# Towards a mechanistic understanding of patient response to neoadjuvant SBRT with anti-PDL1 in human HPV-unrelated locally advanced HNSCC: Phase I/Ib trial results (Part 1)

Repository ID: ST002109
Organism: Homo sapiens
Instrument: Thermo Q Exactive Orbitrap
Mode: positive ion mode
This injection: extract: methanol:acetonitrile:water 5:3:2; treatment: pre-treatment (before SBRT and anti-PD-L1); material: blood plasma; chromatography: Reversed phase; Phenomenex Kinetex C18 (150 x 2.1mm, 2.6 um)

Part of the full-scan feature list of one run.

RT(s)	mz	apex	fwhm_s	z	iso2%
131	448.342	9.0e3	2	-	-
131	183.080	7.3e3	2	-	-
131	194.117	5.2e3	2	-	-
131	119.082	4.8e3	3	-	-
131	285.206	8.5e3	3	-	-
131	307.188	7.7e3	2	-	-
131	200.201	4.2e3	4	-	-
132	279.206	1.3e4	2	-	-
133	424.341	5.0e4	3	1	-
133	228.030	5.1e3	6	-	-
133	137.082	8.6e4	4	-	-
133	357.278	4.3e4	2	1	-
133	298.347	7.8e3	2	-	-
133	195.101	7.3e3	3	-	-
134	281.165	3.5e4	3	1	-
134	616.176	1.1e4	13	-	-
134	122.925	1.1e4	2	-	-
135	783.067	6.8e3	5	-	-
135	186.185	6.7e3	5	-	-
135	227.200	5.2e3	7	-	-
136	197.153	6.0e3	2	-	-
136	279.232	4.7e3	5	-	-
136	299.061	7.4e3	18	-	-
136	160.080	5.8e3	6	-	-
137	267.172	5.3e4	3	-	-
137	98.985	1.1e4	4	-	-
137	211.109	1.0e4	2	-	-
137	450.358	9.6e3	2	-	-
137	595.136	7.0e3	5	-	-
137	315.093	6.6e3	4	-	-
137	160.097	6.1e3	2	-	-
137	87.045	5.4e3	3	-	-
137	136.075	1.2e4	7	-	-
137	224.067	1.1e4	17	-	-
137	274.012	7.8e3	7	-	-
137	256.061	7.3e3	11	-	-
137	86.072	5.0e3	4	-	-
138	332.331	3.6e4	3	-	-
138	232.985	3.0e4	8	-	-
138	235.169	1.3e4	2	-	-
138	163.075	1.2e4	2	-	-
138	431.315	1.1e4	2	-	-
138	824.553	9.6e3	4	-	-
138	402.357	8.0e3	3	-	-
138	365.136	7.9e3	2	-	-
138	366.373	6.8e3	4	-	-
138	181.026	8.8e3	4	-	-
138	109.064	7.6e3	4	-	-
138	390.112	7.1e3	9	-	-
138	100.027	6.0e3	3	-	-
138	156.102	5.7e3	4	-	-
139	142.123	6.1e3	3	-	-
139	200.201	1.0e4	11	-	-
140	400.342	7.0e4	3	1	-
140	253.227	2.1e4	5	-	-
140	399.250	1.3e4	2	-	-
140	219.174	1.1e4	2	-	-
140	116.046	9.6e3	8	-	-
140	192.124	8.4e3	7	-	-
140	209.103	8.4e3	9	-	-
140	169.072	8.4e3	6	-	-
140	162.066	7.3e3	5	-	-
140	192.088	6.9e3	3	-	-
140	170.096	6.4e3	3	-	-
141	205.086	1.7e4	3	-	-
141	189.087	8.3e3	5	-	-
141	832.581	8.3e3	4	-	-
141	167.081	7.2e3	6	-	-
141	126.030	5.9e3	6	-	-
141	279.159	6.9e4	3	1	-
141	149.023	6.4e4	3	-	-
141	83.487	1.5e4	4	-	-
141	135.003	1.0e4	38	-	-
141	170.056	9.3e3	9	-	-
141	184.957	8.1e3	16	-	-
141	145.985	5.7e3	3	-	-
142	426.357	1.8e5	3	1	-
142	301.141	2.3e4	2	-	-
142	272.258	1.6e4	6	-	-
142	190.050	1.1e4	3	-	-
142	160.080	8.8e3	9	-	-
142	73.077	7.7e3	7	-	-
142	86.084	7.3e3	9	-	-
142	120.081	6.8e3	4	-	-
142	257.039	5.8e3	6	-	-
142	326.378	2.2e4	3	-	-
142	156.042	1.2e4	6	-	-
142	206.058	6.8e3	5	-	-
142	171.138	5.6e3	10	-	-
143	192.101	9.6e3	7	-	-
143	132.085	7.0e3	4	-	-
143	161.078	6.5e3	2	-	-
143	104.107	2.3e5	4	-	-
143	112.063	6.8e4	10	-	-
143	794.565	1.1e4	6	-	-
143	170.081	1.0e4	21	-	-
143	630.192	9.7e3	5	-	-
143	143.045	7.3e3	6	-	-
144	238.130	1.6e5	56	-	-
144	118.050	1.4e5	38	-	-
144	85.068	1.8e4	15	-	-
144	284.331	1.3e4	4	-	-
144	256.263	1.0e4	18	-	-
144	595.135	1.0e4	5	-	-
144	114.079	9.8e3	2	-	-
144	227.104	8.8e3	4	-	-
144	99.045	8.4e3	17	-	-
144	831.568	6.4e3	5	-	-
144	538.150	1.0e4	15	-	-
144	85.061	9.6e3	10	-	-
144	89.060	7.4e3	7	-	-
145	299.079	1.2e4	30	-	-
145	189.077	8.6e3	3	-	-
145	154.093	6.6e3	5	-	-
145	83.081	2.4e4	8	-	-
145	82.638	1.6e4	7	-	-
145	180.113	9.0e3	2	-	-
145	122.925	8.7e3	5	-	-
145	189.087	7.5e3	7	-	-
145	705.581	6.8e3	3	-	-
145	180.065	6.2e3	3	-	-
145	112.087	8.0e4	12	1	-
145	81.018	1.3e4	8	-	-
145	181.026	6.6e3	8	-	-
145	70.041	6.2e3	5	-	-
146	89.035	8.7e3	3	-	-
146	192.088	8.4e3	11	-	-
146	192.124	7.7e3	5	-	-
146	119.082	1.5e4	4	-	-
146	100.027	8.8e3	5	-	-
146	126.030	8.0e3	6	-	-
146	185.941	7.0e3	3	-	-
146	174.128	6.9e3	3	-	-
146	814.685	6.5e3	7	-	-
147	103.087	9.2e3	9	-	-
147	194.140	8.4e3	5	-	-
147	86.084	8.3e3	4	-	-
147	206.058	7.5e3	2	-	-
147	169.072	6.8e3	4	-	-
147	125.084	7.0e3	8	-	-
148	83.487	1.2e4	5	-	-
148	241.074	1.2e4	14	-	-
148	669.174	8.1e3	7	-	-
148	207.033	7.6e3	3	-	-
148	182.081	8.4e3	10	-	-
148	124.076	8.9e3	7	-	-
148	139.158	8.3e3	5	-	-
148	141.014	7.6e3	2	-	-
148	102.068	6.6e3	2	-	-
148	132.987	6.5e3	4	-	-
149	145.097	9.9e3	22	-	-
149	151.087	9.2e3	9	-	-
149	168.065	1.2e4	32	-	-
149	299.061	8.3e3	4	-	-
150	136.112	8.8e3	7	-	-
150	113.060	5.9e4	3	-	-
150	150.077	9.6e3	20	-	-
150	180.065	8.6e3	3	-	-
150	140.126	7.6e3	17	-	-
150	200.201	6.7e3	2	-	-
151	192.100	1.2e4	6	-	-
151	153.066	1.1e4	25	-	-
151	595.135	1.1e4	10	-	-
151	156.102	1.1e4	4	-	-
151	142.050	1.1e4	35	-	-
151	114.079	8.0e3	4	-	-
151	70.030	7.4e3	4	-	-
151	114.030	7.1e3	3	-	-
151	281.247	6.8e3	9	-	-
152	115.050	1.4e5	12	-	-
152	120.056	1.2e5	20	-	-
152	136.074	1.6e4	4	-	-
152	134.045	1.6e4	3	-	-
152	240.232	1.3e4	24	-	-
152	178.072	9.7e3	3	-	-
152	234.098	9.5e3	25	-	-
152	86.037	8.9e3	21	-	-
152	137.065	8.3e3	23	-	-
152	99.019	8.0e3	3	-	-
152	100.113	7.9e3	14	-	-
152	77.043	2.9e4	3	-	-
152	73.077	1.1e4	10	-	-
152	86.072	9.7e3	11	-	-
152	145.985	6.3e3	4	-	-
153	654.331	8.1e4	2	1	-
153	637.305	5.8e4	3	1	-
153	343.295	3.2e4	7	-	-
153	659.286	2.4e4	2	-	-
153	173.078	1.7e4	7	-	-
153	840.524	1.7e4	11	-	-
153	610.183	1.6e4	18	-	-
153	105.111	1.3e4	5	-	-
153	354.318	1.1e4	4	-	-
153	227.154	9.9e3	13	-	-
153	154.134	8.0e3	4	-	-
153	127.106	7.9e3	2	-	-
153	747.571	7.7e3	5	-	-
153	838.508	6.6e3	5	-	-
153	324.326	1.9e4	4	-	-
153	725.556	1.5e4	8	-	-
